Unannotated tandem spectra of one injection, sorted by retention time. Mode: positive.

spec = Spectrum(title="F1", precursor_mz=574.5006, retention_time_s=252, masses=[100.1111, 153.1263, 237.2210, 241.2147, 269.2469, 283.2674, 297.2794, 311.2978, 359.2952, 401.4136, 419.4249, 437.4336, 465.4281, 521.4528, 539.4618, 557.4673, 574.4930], heights=[3, 2, 2, 2, 2, 2, 3, 2, 2, 11, 31, 68, 31, 15, 32, 100, 55])

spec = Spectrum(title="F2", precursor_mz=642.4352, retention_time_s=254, masses=[111.0444, 119.0861, 129.0536, 135.0815, 211.2060, 339.2590, 357.2638, 473.3258, 489.3229, 491.3354, 505.3289, 582.3564, 582.4259, 582.4424, 597.3084, 604.4409, 606.4459, 625.4120, 642.4327], heights=[2, 22, 2, 3, 15, 4, 42, 24, 2, 72, 5, 2, 3, 2, 2, 3, 3, 83, 100])

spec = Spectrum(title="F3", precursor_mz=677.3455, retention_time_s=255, masses=[59.0629, 543.3674, 558.1587, 579.5306, 616.1752, 617.1814, 617.4351, 619.4023, 677.3467], heights=[10, 3, 3, 3, 9, 100, 12, 3, 96])

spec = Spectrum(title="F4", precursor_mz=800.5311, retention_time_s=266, masses=[184.0724, 391.2825, 392.2860, 720.5618, 782.5643], heights=[24, 3, 4, 3, 100])

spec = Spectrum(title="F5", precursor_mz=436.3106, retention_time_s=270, masses=[71.0889, 98.9756, 113.1326, 149.0229, 167.0334, 261.1481, 267.1543, 279.1591, 324.2166, 353.1996, 358.9675, 374.2731, 376.2878, 391.2833, 418.3672, 419.1639, 419.3107], heights=[5, 6, 5, 87, 16, 7, 4, 11, 2, 2, 2, 9, 83, 100, 2, 72, 9])

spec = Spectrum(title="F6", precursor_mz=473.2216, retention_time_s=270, masses=[147.0199, 147.1165, 165.0298, 210.9907, 229.0026, 305.0315, 361.0956, 417.1582, 473.2220], heights=[11, 3, 4, 3, 5, 5, 12, 100, 47])

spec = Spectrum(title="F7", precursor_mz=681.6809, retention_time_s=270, masses=[343.3427, 344.3510, 621.3071, 621.3875, 621.4097, 621.4330, 664.4279, 664.4588, 681.6797], heights=[2, 100, 26, 4, 9, 6, 2, 3, 28])

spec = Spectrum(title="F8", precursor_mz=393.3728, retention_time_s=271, masses=[57.0718, 67.0553, 71.0867, 72.0877, 100.1134, 109.1016, 114.1400, 149.0238, 150.0269, 151.0289, 167.0294, 168.0405, 169.0378, 207.1135, 267.2743, 280.1605, 281.1612, 294.1588, 306.1893, 335.2110, 348.3430, 393.3729], heights=[7, 10, 14, 4, 5, 60, 6, 90, 91, 66, 7, 8, 12, 7, 8, 11, 9, 4, 4, 6, 5, 100])

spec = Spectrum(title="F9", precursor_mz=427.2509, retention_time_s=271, masses=[83.0887, 88.1121, 100.1115, 164.9833, 179.0013, 180.9792, 192.9766, 194.9931, 219.0454, 247.0646, 261.0766, 261.0878, 326.1358, 329.1402, 410.3992, 427.2502], heights=[1, 1, 3, 13, 22, 1, 1, 1, 1, 13, 4, 3, 2, 3, 1, 100])

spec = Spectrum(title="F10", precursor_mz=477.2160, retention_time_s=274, masses=[147.1166, 159.0805, 193.0420, 213.1634, 215.1430, 223.0524, 243.1743, 271.2060, 279.1153, 305.0339, 335.1778, 361.0965, 417.1595, 477.2173], heights=[2, 3, 2, 4, 11, 16, 4, 20, 30, 16, 58, 40, 100, 6])

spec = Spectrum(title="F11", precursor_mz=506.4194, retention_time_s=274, masses=[88.0770, 88.1132, 100.1115, 116.1070, 147.0180, 227.2029, 321.0265, 321.0397, 377.0806, 377.0970, 419.3082, 433.1546, 471.2179, 489.2023, 489.2272, 506.4236], heights=[21, 91, 3, 4, 6, 7, 16, 2, 15, 12, 4, 36, 4, 18, 39, 100])

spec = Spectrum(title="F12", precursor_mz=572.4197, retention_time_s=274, masses=[83.0864, 100.1126, 223.0507, 249.0802, 271.2058, 279.1133, 305.0290, 305.1358, 335.1758, 361.0957, 361.1899, 417.1598, 417.2590, 473.2277, 473.3209, 519.4630, 570.5897, 572.4219], heights=[1, 9, 1, 2, 3, 6, 2, 2, 10, 7, 5, 34, 5, 5, 14, 2, 2, 100])

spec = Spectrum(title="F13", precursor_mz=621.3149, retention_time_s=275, masses=[213.1622, 215.1414, 223.0510, 241.0602, 243.1746, 271.2045, 279.1141, 297.1227, 335.1776, 377.0884, 397.0626, 433.1543, 453.1216, 509.1839, 565.2488, 621.3103], heights=[1, 2, 6, 1, 1, 5, 6, 1, 7, 1, 2, 2, 10, 32, 20, 100])

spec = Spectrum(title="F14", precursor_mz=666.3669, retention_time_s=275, masses=[335.1771, 433.1544, 453.1216, 509.1840, 565.2437, 621.3089, 666.3671], heights=[2, 3, 3, 11, 10, 97, 100])

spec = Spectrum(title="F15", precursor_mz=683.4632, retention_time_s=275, masses=[59.0629, 335.1817, 336.1776, 454.1249, 455.1357, 509.1830, 510.1881, 511.1904, 566.2555, 567.2523, 622.3097, 623.3173, 683.4662], heights=[4, 2, 2, 3, 2, 4, 8, 12, 5, 13, 19, 100, 61])

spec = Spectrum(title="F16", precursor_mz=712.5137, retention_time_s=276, masses=[88.0785, 88.1129, 89.1195, 90.0681, 90.1163, 119.0824, 565.2652, 621.3190, 625.3981, 643.2947, 644.2745, 644.3061, 694.3613], heights=[6, 62, 3, 3, 13, 12, 7, 69, 15, 18, 41, 29, 100])

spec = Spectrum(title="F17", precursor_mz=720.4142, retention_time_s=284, masses=[55.0576, 83.0871, 100.1132, 184.0732, 509.1840, 565.2476, 621.3098, 718.1139, 720.4124], heights=[1, 2, 20, 1, 1, 1, 20, 2, 100])

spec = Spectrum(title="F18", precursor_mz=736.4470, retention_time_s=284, masses=[88.1142, 98.0975, 100.1139, 115.0851, 115.1239, 116.1069, 116.1436, 184.0741, 509.1883, 566.2668, 595.5263, 621.3066, 622.3176, 623.3184, 637.4402, 676.2363, 676.3497, 676.4109, 719.4796, 734.0739], heights=[3, 3, 6, 4, 3, 41, 100, 8, 6, 4, 3, 19, 8, 13, 4, 3, 5, 8, 7, 5])

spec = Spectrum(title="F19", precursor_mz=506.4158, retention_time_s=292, masses=[88.0778, 88.1132, 100.1135, 116.1068, 417.3759, 418.3782, 419.2591, 423.2326, 446.3734, 471.2286, 489.2259, 489.3507, 506.4082], heights=[15, 61, 1, 1, 2, 1, 2, 2, 5, 4, 2, 1, 100])

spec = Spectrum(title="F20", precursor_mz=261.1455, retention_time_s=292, masses=[59.0639, 67.0571, 98.9768, 99.9793, 114.0585, 116.9862, 140.0002, 140.9640, 141.0020, 158.9966, 159.0329, 160.0010, 160.0357, 177.0437, 178.0640, 200.9909, 201.0240, 201.0599, 201.0895, 220.0966, 226.1849, 244.1055], heights=[2, 2, 100, 19, 3, 3, 30, 2, 16, 22, 21, 17, 12, 3, 6, 4, 9, 16, 9, 3, 2, 7])

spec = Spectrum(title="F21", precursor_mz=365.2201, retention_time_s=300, masses=[59.0623, 101.1142, 127.0877, 138.0240, 152.0499, 199.0101, 222.1225, 224.1339, 240.1021, 264.1397, 281.1658, 281.1989, 282.1417, 307.1816, 323.2021, 347.2807, 365.2244], heights=[2, 6, 14, 11, 4, 20, 5, 5, 5, 5, 21, 27, 11, 17, 32, 6, 100])

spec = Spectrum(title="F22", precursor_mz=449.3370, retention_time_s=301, masses=[59.0629, 350.3393, 366.2185, 449.3363], heights=[64, 13, 2, 100])

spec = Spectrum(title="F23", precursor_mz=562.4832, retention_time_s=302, masses=[83.0874, 88.0777, 88.1139, 88.1212, 95.0863, 100.1136, 133.0992, 279.2379, 544.4779, 545.3237, 545.3789, 545.4448, 562.4865], heights=[1, 1, 3, 1, 1, 11, 1, 2, 4, 1, 1, 3, 100])

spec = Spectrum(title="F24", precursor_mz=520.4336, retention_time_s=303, masses=[88.0762, 88.1131, 100.1138, 133.0853, 184.0692, 377.0698, 377.0966, 419.2548, 421.2529, 437.2711, 460.3876, 502.3702, 503.3069, 503.3236, 503.3434, 520.4388], heights=[24, 89, 19, 12, 11, 9, 6, 5, 7, 7, 17, 2, 39, 7, 5, 100])

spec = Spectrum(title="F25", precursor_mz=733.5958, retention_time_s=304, masses=[184.0728, 675.5418, 733.5952], heights=[27, 100, 17])

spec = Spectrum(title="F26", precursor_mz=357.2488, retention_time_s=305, masses=[86.0966, 118.9213, 136.9326, 162.9457, 184.0730, 222.0191, 236.2337, 236.2485, 239.1441, 252.1559, 254.1466, 264.2718, 294.2030, 340.1596, 348.2438, 357.2497], heights=[4, 4, 3, 25, 4, 6, 5, 1, 2, 2, 2, 7, 2, 3, 44, 100])

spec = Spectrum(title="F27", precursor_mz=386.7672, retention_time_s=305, masses=[59.0643, 162.9455, 166.0688, 173.1285, 184.0788, 222.0213, 225.1261, 236.2240, 236.2413, 264.2697, 348.2415, 357.2489, 357.7467], heights=[6, 22, 5, 12, 5, 12, 3, 11, 14, 24, 47, 100, 18])

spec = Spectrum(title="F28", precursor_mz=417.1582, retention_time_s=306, masses=[147.0181, 162.9480, 215.1410, 222.0143, 223.0555, 229.0073, 236.2359, 271.2053, 305.0383, 334.1549, 335.1704, 348.2444, 348.7383, 357.2210, 357.2507, 357.7476, 361.0923, 375.1903, 387.2672, 417.1567], heights=[5, 9, 2, 5, 3, 7, 7, 2, 4, 3, 16, 24, 7, 3, 75, 12, 26, 4, 6, 100])

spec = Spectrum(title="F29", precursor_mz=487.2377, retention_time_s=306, masses=[147.0169, 147.1168, 165.0262, 228.9925, 305.0317, 361.0968, 387.1311, 417.1548, 487.2326], heights=[11, 7, 6, 4, 16, 3, 6, 100, 47])

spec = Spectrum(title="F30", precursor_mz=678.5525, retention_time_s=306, masses=[125.0013, 184.0730, 185.0758, 186.0770, 187.0799, 622.4753, 660.5433, 675.5447, 678.5521], heights=[1, 25, 13, 10, 2, 1, 2, 1, 100])

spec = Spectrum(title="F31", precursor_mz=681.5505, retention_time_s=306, masses=[335.1800, 468.4773, 474.4763, 492.4783, 498.4865, 509.1921, 565.2524, 621.3139, 622.4766, 639.3118, 681.5506], heights=[1, 2, 1, 1, 13, 1, 1, 6, 29, 1, 100])

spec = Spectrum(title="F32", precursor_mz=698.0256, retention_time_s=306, masses=[146.9816, 492.4700, 514.4586, 515.4630, 638.4508, 639.4547, 698.0267], heights=[2, 3, 74, 19, 100, 37, 24])

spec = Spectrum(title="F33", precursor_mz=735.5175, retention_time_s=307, masses=[184.0723, 185.0762, 186.0766, 514.4565, 638.4507, 675.9639, 676.4731, 676.5449, 677.5474, 697.5306, 705.5024, 735.5201], heights=[21, 7, 4, 4, 6, 2, 2, 16, 100, 11, 8, 27])

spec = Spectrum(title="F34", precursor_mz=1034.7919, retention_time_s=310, masses=[414.2703, 514.4504, 638.4451, 638.4639, 644.2972, 697.5233, 698.5136, 981.7271, 999.7324, 999.7576, 1004.9225, 1017.6425, 1034.7864], heights=[5, 2, 9, 11, 12, 100, 5, 2, 2, 4, 3, 6, 82])

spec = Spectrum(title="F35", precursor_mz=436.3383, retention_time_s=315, masses=[71.0872, 113.1283, 149.0233, 167.0336, 224.0548, 279.1604, 337.1935, 353.1938, 353.2157, 391.2853, 419.1640, 419.2359, 436.3411], heights=[2, 4, 63, 14, 4, 19, 5, 2, 6, 57, 20, 1, 100])

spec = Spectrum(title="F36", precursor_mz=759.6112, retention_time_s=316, masses=[184.0738, 701.5596, 759.6025], heights=[26, 100, 24])

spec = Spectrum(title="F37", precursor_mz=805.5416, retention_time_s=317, masses=[184.0736, 540.4750, 664.4697, 723.5401, 805.5423], heights=[3, 11, 23, 85, 100])

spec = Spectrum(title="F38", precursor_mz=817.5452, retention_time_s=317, masses=[163.1119, 179.1048, 184.0734, 217.1591, 219.1742, 346.1769, 564.3412, 576.2651, 576.2829, 632.3320, 660.3862, 688.3970, 723.5514, 744.4530, 757.4746, 758.5948, 759.5709, 772.5108, 772.5369, 782.5019, 782.5283, 817.5387], heights=[2, 2, 2, 4, 28, 5, 16, 2, 1, 7, 1, 10, 3, 6, 3, 1, 10, 2, 2, 4, 2, 100])

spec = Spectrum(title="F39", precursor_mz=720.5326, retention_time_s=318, masses=[100.1131, 415.1800, 621.3470, 720.5296], heights=[2, 2, 100, 13])

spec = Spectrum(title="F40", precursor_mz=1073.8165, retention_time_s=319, masses=[664.4662, 665.4697, 723.5415, 724.5205, 724.5578, 1053.3461, 1073.8107], heights=[14, 2, 100, 2, 4, 3, 80])

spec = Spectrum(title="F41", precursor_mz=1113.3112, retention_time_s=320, masses=[540.4734, 664.4330, 665.4674, 697.5282, 723.5378, 724.5535, 725.5469, 802.5405, 825.6677, 1009.4643, 1051.4690, 1053.4515, 1082.2936, 1082.3262, 1083.2596, 1113.2991], heights=[10, 6, 5, 4, 99, 42, 3, 4, 4, 5, 3, 3, 21, 2, 2, 100])

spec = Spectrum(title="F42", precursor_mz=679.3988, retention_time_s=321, masses=[59.0635, 184.0738, 185.0765, 186.0800, 619.1848, 621.3538, 661.5549], heights=[36, 100, 28, 9, 11, 16, 4])

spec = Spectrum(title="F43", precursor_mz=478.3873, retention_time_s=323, masses=[88.0775, 88.1131, 297.0942, 433.3764, 460.1814, 476.8459, 478.3832], heights=[18, 81, 2, 3, 2, 2, 100])

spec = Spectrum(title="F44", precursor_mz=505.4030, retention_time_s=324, masses=[59.0629, 432.3604, 445.3682, 447.3707, 470.3750, 505.3981], heights=[53, 2, 2, 5, 15, 100])

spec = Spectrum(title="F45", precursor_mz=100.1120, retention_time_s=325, masses=[53.0423, 55.0576, 83.0873, 100.1139], heights=[5, 100, 76, 73])

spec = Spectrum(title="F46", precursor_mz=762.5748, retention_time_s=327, masses=[184.0734, 689.5551, 704.5223, 762.5790], heights=[18, 3, 100, 46])

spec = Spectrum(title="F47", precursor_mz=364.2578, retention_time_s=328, masses=[67.0547, 79.0613, 85.0977, 100.1148, 118.9198, 136.9304, 162.9465, 184.0747, 198.9808, 222.0205, 246.1476, 250.2508, 280.1422, 304.1455, 346.2375, 347.2192, 347.2876, 355.2517, 364.2557], heights=[2, 4, 2, 4, 4, 5, 25, 2, 2, 7, 1, 21, 2, 4, 3, 7, 2, 33, 100])

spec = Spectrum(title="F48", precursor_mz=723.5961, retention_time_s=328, masses=[184.0727, 185.0741, 186.0776, 540.4748, 664.4655, 721.2202], heights=[26, 8, 3, 66, 100, 4])

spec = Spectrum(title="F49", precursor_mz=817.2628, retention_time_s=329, masses=[59.0653, 179.1081, 184.0751, 219.1765, 470.2345, 530.2769, 564.3489, 582.3378, 688.3811, 688.4229, 711.5359, 711.5706, 712.5403, 730.5352, 744.4351, 758.5716, 759.5647, 759.5948, 787.0198, 800.5155, 800.5558, 817.2728], heights=[8, 41, 14, 73, 14, 10, 13, 13, 23, 8, 11, 9, 14, 47, 15, 13, 63, 22, 9, 85, 9, 100])

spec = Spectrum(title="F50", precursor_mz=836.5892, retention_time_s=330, masses=[184.0733, 600.5068, 778.5384, 836.5890], heights=[12, 2, 100, 35])

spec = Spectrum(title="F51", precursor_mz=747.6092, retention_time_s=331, masses=[184.0732, 689.5591, 729.5916, 742.5461, 747.5998], heights=[36, 54, 3, 1, 100])

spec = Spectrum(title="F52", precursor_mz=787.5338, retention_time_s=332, masses=[184.0730, 185.0750, 219.1764, 220.1764, 221.1774, 311.3080, 444.2133, 444.2371, 503.2760, 638.4290, 646.5012, 668.4152, 668.4429, 727.5645, 728.4430, 728.5033, 729.5233, 729.5929, 757.5447, 769.5120, 770.5413, 787.5280], heights=[25, 3, 2, 3, 2, 2, 2, 1, 2, 1, 2, 1, 1, 1, 2, 3, 6, 3, 2, 2, 2, 100])

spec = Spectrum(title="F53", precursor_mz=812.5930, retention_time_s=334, masses=[184.0734, 754.5372, 812.5939], heights=[13, 100, 41])

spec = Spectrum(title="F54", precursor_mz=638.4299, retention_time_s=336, masses=[88.1133, 223.0514, 271.2050, 279.1128, 335.1790, 453.1214, 495.2536, 509.1861, 551.3177, 565.2467, 621.3076, 638.4324], heights=[16, 2, 2, 3, 4, 6, 2, 15, 3, 17, 100, 84])

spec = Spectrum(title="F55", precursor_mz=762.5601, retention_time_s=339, masses=[184.0726, 573.4877, 621.4839, 703.4774, 704.5225, 704.5847, 762.5558], heights=[14, 1, 31, 1, 3, 2, 100])

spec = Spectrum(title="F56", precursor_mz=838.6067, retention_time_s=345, masses=[184.0727, 780.5513, 838.6041], heights=[12, 100, 21])

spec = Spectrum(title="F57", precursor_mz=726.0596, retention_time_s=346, masses=[146.9818, 502.4942, 520.5012, 540.7561, 542.4883, 543.4879, 666.4805, 667.4883, 726.0621], heights=[2, 8, 2, 3, 75, 21, 100, 43, 13])

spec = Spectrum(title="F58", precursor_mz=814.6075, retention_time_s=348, masses=[184.0720, 756.5519, 814.6054], heights=[14, 100, 23])

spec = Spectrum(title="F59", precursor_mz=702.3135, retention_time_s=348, masses=[125.0051, 184.0741, 185.0730, 684.5477], heights=[2, 100, 4, 15])

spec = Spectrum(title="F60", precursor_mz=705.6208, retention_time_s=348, masses=[86.0982, 125.0004, 184.0731, 185.0763, 186.0777, 687.5698, 703.3303], heights=[2, 5, 100, 55, 28, 9, 4])

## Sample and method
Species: Homo sapiens
Sample: method: reversed-phase LC-MS, positive mode, QTOF; clinical group: scleroderma with PAH; treatment: peak exercise; material: plasma
Project: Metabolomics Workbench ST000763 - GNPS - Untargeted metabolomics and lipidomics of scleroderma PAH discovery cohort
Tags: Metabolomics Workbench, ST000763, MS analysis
